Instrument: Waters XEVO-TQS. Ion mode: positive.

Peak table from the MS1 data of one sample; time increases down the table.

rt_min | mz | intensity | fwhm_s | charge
7.70 | 391.155 | 6.8e7 | 10 | -
7.70 | 390.963 | 6.7e7 | 10 | -
7.70 | 391.220 | 6.7e7 | 8 | -
7.70 | 598.912 | 6.4e7 | 8 | -
7.70 | 390.899 | 5.7e7 | 8 | -
7.70 | 570.230 | 4.4e7 | 18 | -
7.73 | 554.609 | 1.1e8 | 12 | -
7.73 | 554.097 | 1.0e8 | 12 | -
7.73 | 554.033 | 1.0e8 | 12 | -
7.73 | 554.673 | 9.9e7 | 10 | -
7.73 | 553.969 | 8.7e7 | 12 | -
7.73 | 554.737 | 8.2e7 | 8 | -
7.73 | 554.801 | 7.1e7 | 8 | -
7.73 | 553.905 | 7.1e7 | 8 | -
7.73 | 554.865 | 6.1e7 | 8 | -
7.73 | 788.601 | 5.7e7 | 33 | -
7.73 | 788.089 | 5.1e7 | 27 | -
7.73 | 788.729 | 4.2e7 | 8 | -
7.73 | 421.376 | 4.1e7 | 24 | -
7.73 | 423.425 | 4.0e7 | 29 | -
7.77 | 744.685 | 7.2e7 | 16 | -
7.77 | 744.749 | 5.6e7 | 8 | -
7.77 | 744.877 | 4.5e7 | 8 | -
7.80 | 510.242 | 1.0e8 | 10 | -
7.80 | 510.434 | 1.0e8 | 12 | -
7.80 | 510.306 | 9.9e7 | 12 | -
7.80 | 510.370 | 9.9e7 | 12 | -
7.80 | 510.177 | 9.2e7 | 12 | -
7.80 | 510.498 | 9.1e7 | 10 | -
7.80 | 510.562 | 8.6e7 | 10 | -
7.80 | 510.113 | 8.4e7 | 10 | -
7.80 | 510.049 | 8.3e7 | 10 | -
7.80 | 700.704 | 8.2e7 | 14 | -
7.80 | 510.626 | 8.0e7 | 10 | -
7.80 | 510.690 | 7.0e7 | 10 | -
7.80 | 509.985 | 7.0e7 | 10 | -
7.80 | 509.921 | 6.1e7 | 8 | -
7.80 | 700.768 | 6.0e7 | 22 | -
7.80 | 510.754 | 5.3e7 | 10 | -
7.80 | 700.832 | 5.1e7 | 20 | -
7.80 | 700.960 | 4.9e7 | 8 | -
7.80 | 701.152 | 4.7e7 | 8 | -
7.80 | 701.024 | 4.6e7 | 8 | -
7.80 | 701.216 | 4.6e7 | 8 | -
7.80 | 701.088 | 4.5e7 | 8 | -
7.80 | 701.472 | 4.4e7 | 8 | -
7.80 | 701.344 | 4.2e7 | 8 | -
7.80 | 701.600 | 3.7e7 | 8 | -
7.83 | 657.426 | 4.8e7 | 27 | -
7.83 | 701.280 | 4.3e7 | 8 | -
7.83 | 701.536 | 4.1e7 | 8 | -
7.83 | 701.408 | 4.0e7 | 8 | -
7.87 | 657.490 | 4.7e7 | 10 | -
7.87 | 655.890 | 4.6e7 | 29 | -
7.87 | 699.935 | 4.5e7 | 31 | -
7.87 | 657.362 | 4.4e7 | 29 | -
7.87 | 657.554 | 4.1e7 | 12 | -
7.87 | 182.158 | 3.9e7 | 31 | -
7.87 | 657.618 | 3.9e7 | 8 | -
7.90 | 612.484 | 8.9e7 | 16 | -
7.90 | 612.356 | 8.7e7 | 16 | -
7.90 | 612.420 | 8.6e7 | 14 | -
7.90 | 612.228 | 8.5e7 | 18 | -
7.90 | 612.292 | 8.5e7 | 16 | -
7.90 | 612.548 | 8.2e7 | 14 | -
7.90 | 612.164 | 7.8e7 | 18 | -
7.90 | 612.100 | 7.6e7 | 22 | -
7.90 | 612.612 | 7.0e7 | 16 | -
7.90 | 612.036 | 6.6e7 | 27 | -
7.90 | 612.676 | 6.2e7 | 16 | -
7.90 | 611.972 | 5.7e7 | 22 | -
7.90 | 612.740 | 5.3e7 | 10 | -
7.90 | 416.830 | 5.2e7 | 12 | -
7.90 | 417.086 | 5.0e7 | 10 | -
7.90 | 416.958 | 4.9e7 | 18 | -
7.90 | 417.150 | 4.8e7 | 20 | -
7.90 | 612.804 | 4.7e7 | 8 | -
7.90 | 417.214 | 4.7e7 | 16 | -
7.90 | 416.894 | 4.6e7 | 12 | -
7.90 | 414.525 | 4.3e7 | 16 | -
7.90 | 415.357 | 4.2e7 | 14 | -
7.90 | 612.868 | 3.9e7 | 8 | -
7.90 | 611.908 | 3.8e7 | 8 | -
7.94 | 568.246 | 5.3e7 | 14 | -
7.94 | 568.566 | 5.0e7 | 12 | -
7.94 | 569.462 | 4.3e7 | 22 | -
7.94 | 569.526 | 4.1e7 | 22 | -
7.94 | 569.654 | 4.0e7 | 27 | -
7.94 | 628.681 | 3.5e7 | 22 | -
7.97 | 568.438 | 5.9e7 | 18 | -
7.97 | 568.310 | 5.8e7 | 18 | -
7.97 | 568.502 | 5.5e7 | 16 | -
7.97 | 568.118 | 5.4e7 | 14 | -
7.97 | 568.054 | 5.4e7 | 8 | -
7.97 | 568.374 | 5.3e7 | 18 | -
7.97 | 568.182 | 5.2e7 | 12 | -
7.97 | 568.630 | 5.0e7 | 8 | -
7.97 | 567.990 | 4.9e7 | 8 | -
7.97 | 569.590 | 4.1e7 | 27 | -
7.97 | 540.204 | 4.0e7 | 12 | -
7.97 | 540.268 | 3.8e7 | 14 | -
7.97 | 540.332 | 3.8e7 | 16 | -
8.00 | 475.093 | 9.5e7 | 8 | -
8.00 | 475.285 | 9.4e7 | 8 | -
8.00 | 475.221 | 9.3e7 | 6 | -
8.00 | 475.157 | 8.7e7 | 10 | -
8.00 | 699.551 | 4.1e7 | 16 | -
8.00 | 699.871 | 3.9e7 | 24 | -
8.00 | 715.876 | 3.8e7 | 20 | -
8.04 | 699.487 | 4.3e7 | 18 | -
8.04 | 743.980 | 4.2e7 | 27 | -
8.04 | 699.359 | 4.1e7 | 16 | -
8.04 | 699.423 | 3.9e7 | 18 | -
8.04 | 699.103 | 3.8e7 | 8 | -
8.04 | 524.263 | 3.6e7 | 10 | -
8.07 | 610.243 | 3.2e7 | 8 | -
8.11 | 253.428 | 4.3e7 | 33 | -
8.11 | 699.231 | 4.2e7 | 18 | -
8.11 | 849.354 | 3.9e7 | 31 | -
8.11 | 759.857 | 3.1e7 | 14 | -
8.14 | 278.913 | 7.2e7 | 94 | -
8.14 | 278.977 | 6.7e7 | 92 | -
8.14 | 279.297 | 6.3e7 | 53 | -
8.14 | 278.849 | 6.2e7 | 96 | -
8.14 | 278.721 | 5.9e7 | 43 | -
8.14 | 671.959 | 5.3e7 | 57 | -
8.14 | 610.115 | 4.5e7 | 10 | -
8.14 | 609.987 | 4.2e7 | 10 | -
8.14 | 671.895 | 4.1e7 | 24 | -
8.14 | 805.246 | 4.1e7 | 31 | -
8.14 | 805.182 | 3.9e7 | 29 | -
8.14 | 627.913 | 3.7e7 | 18 | -
8.14 | 761.457 | 3.7e7 | 24 | -
8.14 | 849.482 | 3.6e7 | 27 | -
8.17 | 279.041 | 7.5e7 | 69 | -
8.17 | 279.105 | 7.0e7 | 92 | -
8.17 | 279.169 | 6.8e7 | 61 | -
8.17 | 278.785 | 6.4e7 | 45 | -
8.17 | 278.657 | 5.5e7 | 37 | -
8.17 | 655.058 | 5.4e7 | 51 | -
8.17 | 278.593 | 5.1e7 | 29 | -
8.17 | 279.361 | 4.8e7 | 35 | -
8.17 | 571.895 | 4.7e7 | 39 | -
8.17 | 654.674 | 4.7e7 | 53 | -
8.17 | 569.782 | 4.6e7 | 35 | -
8.17 | 569.910 | 4.6e7 | 33 | -
8.17 | 569.846 | 4.6e7 | 35 | -
8.17 | 572.087 | 4.3e7 | 39 | -
8.17 | 761.009 | 4.2e7 | 35 | -
8.17 | 805.054 | 4.2e7 | 27 | -
8.17 | 573.815 | 4.0e7 | 33 | -
8.17 | 760.817 | 3.9e7 | 22 | -
8.17 | 573.688 | 3.9e7 | 8 | -
8.17 | 804.926 | 3.9e7 | 24 | -
8.17 | 761.201 | 3.8e7 | 29 | -
8.17 | 761.393 | 3.7e7 | 22 | -
8.17 | 761.329 | 3.7e7 | 24 | -
8.17 | 672.727 | 3.6e7 | 29 | -
8.17 | 573.944 | 3.6e7 | 20 | -
8.21 | 279.233 | 6.5e7 | 63 | -
8.21 | 363.432 | 5.7e7 | 24 | -
8.21 | 654.738 | 5.7e7 | 53 | -
8.21 | 654.930 | 5.6e7 | 57 | -
8.21 | 654.866 | 5.5e7 | 53 | -
8.21 | 655.122 | 5.4e7 | 39 | -
8.21 | 654.994 | 5.2e7 | 53 | -
8.21 | 654.545 | 5.2e7 | 18 | -
8.21 | 654.610 | 5.1e7 | 49 | -
8.21 | 655.186 | 4.8e7 | 33 | -
8.21 | 654.802 | 4.8e7 | 53 | -
8.21 | 182.030 | 4.7e7 | 31 | -
8.21 | 363.496 | 4.7e7 | 10 | -
8.21 | 655.250 | 4.3e7 | 18 | -
8.21 | 182.094 | 4.2e7 | 35 | -
8.21 | 847.946 | 4.1e7 | 29 | -
8.21 | 849.162 | 4.1e7 | 24 | -
8.21 | 849.546 | 3.9e7 | 29 | -
8.21 | 181.966 | 3.6e7 | 35 | -
8.21 | 848.970 | 3.6e7 | 20 | -
8.21 | 849.034 | 3.4e7 | 22 | -
8.21 | 583.995 | 3.4e7 | 24 | -
8.24 | 849.098 | 3.8e7 | 29 | -
8.28 | 760.881 | 4.0e7 | 55 | -
8.28 | 805.374 | 3.9e7 | 31 | -
8.34 | 832.069 | 1.1e8 | 45 | -
8.38 | 521.318 | 5.8e7 | 35 | -
8.38 | 499.166 | 4.0e7 | 18 | -
8.41 | 656.786 | 1.1e8 | 71 | -
8.41 | 656.018 | 1.0e8 | 35 | -
8.41 | 656.914 | 9.7e7 | 57 | -
8.41 | 536.363 | 9.6e7 | 12 | -
8.41 | 656.850 | 9.6e7 | 90 | -
8.41 | 657.042 | 9.3e7 | 90 | -
8.41 | 656.978 | 9.3e7 | 59 | -
8.41 | 657.106 | 9.0e7 | 90 | -
8.41 | 657.170 | 8.8e7 | 57 | -
8.41 | 655.954 | 8.5e7 | 37 | -
8.41 | 657.234 | 8.3e7 | 55 | -
8.41 | 657.362 | 7.9e7 | 16 | -
8.41 | 657.298 | 7.7e7 | 53 | -
